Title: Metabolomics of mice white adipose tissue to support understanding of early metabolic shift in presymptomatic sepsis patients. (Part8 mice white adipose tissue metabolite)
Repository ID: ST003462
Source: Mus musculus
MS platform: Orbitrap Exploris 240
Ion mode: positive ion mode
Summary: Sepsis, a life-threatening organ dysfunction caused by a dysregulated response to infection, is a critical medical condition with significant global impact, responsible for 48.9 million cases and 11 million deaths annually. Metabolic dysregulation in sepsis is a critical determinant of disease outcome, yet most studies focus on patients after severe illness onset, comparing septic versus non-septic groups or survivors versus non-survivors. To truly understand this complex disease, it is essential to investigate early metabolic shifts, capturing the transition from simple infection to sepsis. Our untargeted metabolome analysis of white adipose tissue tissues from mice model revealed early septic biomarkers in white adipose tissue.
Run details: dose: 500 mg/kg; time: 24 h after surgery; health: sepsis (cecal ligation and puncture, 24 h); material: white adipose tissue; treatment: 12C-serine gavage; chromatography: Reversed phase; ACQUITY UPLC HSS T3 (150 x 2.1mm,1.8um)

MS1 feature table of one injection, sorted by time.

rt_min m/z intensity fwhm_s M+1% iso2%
8.29 452.870 2.8e5 3 - -
8.29 428.891 2.8e5 3 - -
8.29 299.078 2.4e5 3 - -
8.29 434.882 1.8e5 3 - -
8.29 450.825 1.7e5 59 - -
8.29 269.247 1.3e5 50 - -
8.29 228.232 1.2e5 19 - -
8.29 366.865 1.1e5 9 - -
8.29 699.265 9.1e4 7 - -
8.29 86.060 8.2e4 5 - -
8.30 656.401 4.4e5 3 - -
8.30 612.374 3.1e5 4 - -
8.30 290.209 2.4e5 5 - -
8.30 243.195 2.3e5 5 - -
8.30 701.433 2.1e5 3 - -
8.30 225.132 1.2e5 35 - -
8.30 758.570 1.1e5 16 - -
8.30 399.235 9.7e4 23 - -
8.31 87.077 2.0e5 12 - -
8.32 297.204 5.6e5 61 - -
8.32 689.427 5.1e5 3 68 -
8.32 711.440 2.7e5 7 77 -
8.32 733.452 1.5e5 3 69 -
8.32 315.289 1.1e5 11 - -
8.32 285.242 1.0e5 36 - -
8.32 299.258 8.8e4 15 - -
8.33 185.153 4.4e5 4 - -
8.33 167.143 3.6e5 4 - -
8.33 567.364 2.6e5 4 - -
8.33 267.157 1.9e5 6 - -
8.33 89.071 9.3e4 30 - -
8.33 119.085 8.8e4 9 - -
8.34 337.271 3.4e5 12 - -
8.34 265.156 2.7e5 3 - -
8.34 121.101 2.5e5 10 - -
8.34 279.195 2.2e5 3 - -
8.34 244.227 2.0e5 4 - -
8.34 151.148 1.8e5 7 - -
8.34 258.243 1.5e5 6 - -
8.34 685.436 1.4e5 53 - -
8.34 532.711 9.2e4 12 - -
8.35 153.127 6.2e5 3 - -
8.35 95.085 4.0e5 9 - -
8.35 237.185 3.1e5 7 - -
8.35 315.157 2.9e5 3 - -
8.35 348.217 2.2e5 3 - -
8.35 288.225 1.6e5 60 - -
8.35 223.206 1.6e5 7 - -
8.35 301.141 1.2e5 40 - -
8.35 512.795 1.2e5 28 - -
8.35 236.072 1.1e5 42 - -
8.35 413.266 1.1e5 41 - -
8.35 282.279 1.1e5 28 - -
8.35 548.504 9.7e4 28 - -
8.35 332.860 9.1e4 28 - -
8.35 382.301 8.4e4 13 - -
8.36 221.117 4.9e5 4 - -
8.36 307.248 2.4e5 5 - -
8.36 964.584 2.3e5 3 53 -
8.36 460.781 2.3e5 13 - -
8.36 90.091 1.3e5 58 - -
8.36 296.899 8.9e4 5 - -
8.36 251.163 6.8e4 3 - -
8.37 920.557 4.7e5 3 52 -
8.37 272.258 4.0e5 3 - -
8.37 277.180 3.0e5 5 - -
8.37 288.253 2.9e5 4 - -
8.37 438.769 2.0e5 3 - -
8.37 245.100 1.9e5 59 - -
8.37 295.226 1.3e5 29 - -
8.37 230.183 1.1e5 6 - -
8.38 211.169 4.7e5 9 - -
8.38 101.023 4.7e5 3 - -
8.38 119.034 4.2e5 3 - -
8.38 269.173 4.1e5 3 - -
8.38 392.243 2.6e5 3 - -
8.38 115.039 2.4e5 4 - -
8.38 253.141 2.2e5 5 - -
8.38 141.102 1.8e5 59 - -
8.38 157.086 1.8e5 3 - -
8.38 381.243 1.4e5 3 - -
8.38 725.521 1.3e5 11 - -
8.38 247.190 1.2e5 3 - -
8.38 444.807 1.1e5 51 - -
8.38 364.834 1.0e5 38 - -
8.38 472.780 9.9e4 9 - -
8.38 191.143 8.8e4 7 - -
8.39 436.269 3.8e5 3 36 -
8.39 521.327 8.9e4 37 - -
8.39 193.122 8.1e4 18 - -
8.39 199.126 7.8e4 7 - -
8.41 281.247 1.5e5 55 - -
8.41 282.883 1.1e5 47 - -
8.41 120.102 1.1e5 51 - -
8.41 238.099 9.5e4 22 - -
8.41 281.210 7.5e4 24 - -
8.42 367.257 3.9e5 3 - -
8.42 304.248 2.0e5 59 - -
8.42 233.154 1.2e5 3 - -
8.42 221.154 9.1e4 7 - -
8.42 446.801 7.8e4 9 - -
8.42 127.075 7.2e4 20 - -
8.43 281.117 1.6e5 3 - -
8.43 265.216 8.2e4 7 - -
8.43 226.217 7.0e4 5 - -
8.44 183.102 5.1e5 5 - -
8.44 256.191 4.8e5 3 - -
8.44 135.080 3.6e5 4 - -
8.44 330.228 3.2e5 3 - -
8.44 165.091 2.9e5 3 - -
8.44 296.222 2.7e5 3 - -
8.44 86.060 2.4e5 4 - -
8.44 216.196 1.4e5 3 - -
8.44 104.071 1.4e5 3 - -
8.44 128.107 1.0e5 40 - -
8.44 255.158 8.7e4 9 - -
8.44 311.221 8.2e4 4 - -
8.44 329.244 7.9e4 3 - -
8.44 177.164 6.0e4 3 - -
8.45 368.301 3.8e5 3 - -
8.45 194.115 2.0e5 60 - -
8.45 289.179 1.1e5 6 - -
8.45 211.206 1.1e5 15 - -
8.45 111.080 8.9e4 7 - -
8.45 149.096 8.5e4 4 - -
8.45 661.312 6.1e4 3 - -
8.46 265.180 2.4e5 4 - -
8.46 226.141 1.2e5 51 - -
8.46 99.080 9.2e4 20 - -
8.46 244.191 8.0e4 24 - -
8.46 70.073 7.8e4 5 - -
8.46 699.266 7.4e4 19 - -
8.46 682.487 6.9e4 5 - -
8.46 125.032 6.0e4 5 - -
8.47 289.194 2.5e5 3 - -
8.47 347.162 1.6e5 3 - -
8.47 288.922 9.7e4 22 - -
8.48 165.055 3.7e5 4 - -
8.48 253.143 3.3e5 4 - -
8.48 197.081 3.0e5 3 - -
8.48 307.248 2.3e5 4 - -
8.48 450.771 1.4e5 8 54 -
8.48 235.133 9.8e4 3 - -
8.48 144.066 7.8e4 22 - -
8.48 424.363 7.1e4 6 - -
8.48 451.771 7.1e4 3 - -
8.48 137.133 7.0e4 7 - -
8.49 263.889 1.2e5 58 - -
8.49 366.865 1.0e5 22 - -
8.49 163.148 9.0e4 5 - -
8.49 267.268 8.7e4 7 - -
8.50 186.185 3.6e5 4 - -
8.50 240.232 3.5e5 3 - -
8.50 293.175 1.6e5 6 - -
8.50 296.899 9.8e4 5 - -
8.50 290.926 8.4e4 19 - -
8.52 263.222 5.1e5 4 - -
8.52 316.321 9.2e4 4 - -
8.52 127.112 6.7e4 6 - -
8.53 294.206 4.8e5 4 - -
8.53 320.243 3.6e5 7 - -
8.53 315.135 2.7e5 4 - -
8.53 87.084 2.4e5 22 - -
8.53 222.112 1.7e5 59 - -
8.53 200.173 1.1e5 23 - -
8.53 207.159 8.1e4 3 - -
8.53 137.096 7.9e4 19 - -
8.53 287.149 7.7e4 5 - -
8.53 109.065 7.1e4 9 - -
8.53 119.086 6.9e4 9 - -
8.53 489.314 6.7e4 6 - -
8.53 73.067 6.5e4 5 - -
8.54 230.211 3.8e5 5 - -
8.54 367.245 1.6e5 4 - -
8.54 327.253 1.6e5 5 - -
8.54 313.237 1.4e5 5 - -
8.54 215.164 1.0e5 16 - -
8.54 103.075 1.0e5 13 - -
8.54 188.128 7.4e4 21 - -
8.54 84.044 6.9e4 16 - -
8.54 136.990 6.5e4 14 - -
8.54 359.242 6.3e4 4 - -
8.55 594.396 1.9e5 3 - -
8.55 384.296 1.2e5 3 - -
8.55 335.220 1.1e5 5 - -
8.55 438.379 6.6e4 5 - -
8.55 150.027 6.2e4 6 - -
8.55 139.075 5.7e4 4 - -
8.56 253.214 2.7e5 4 - -
8.56 395.363 1.2e5 3 - -
8.56 654.259 1.0e5 42 - -
8.56 392.288 7.6e4 17 - -
8.56 139.112 7.3e4 10 - -
8.56 467.875 6.5e4 9 - -
8.57 339.216 1.5e5 3 - -
8.57 281.173 1.3e5 5 - -
8.57 219.195 1.0e5 3 - -
8.57 309.242 6.8e4 5 - -
8.57 103.050 6.8e4 13 - -
8.58 581.356 1.3e5 3 - -
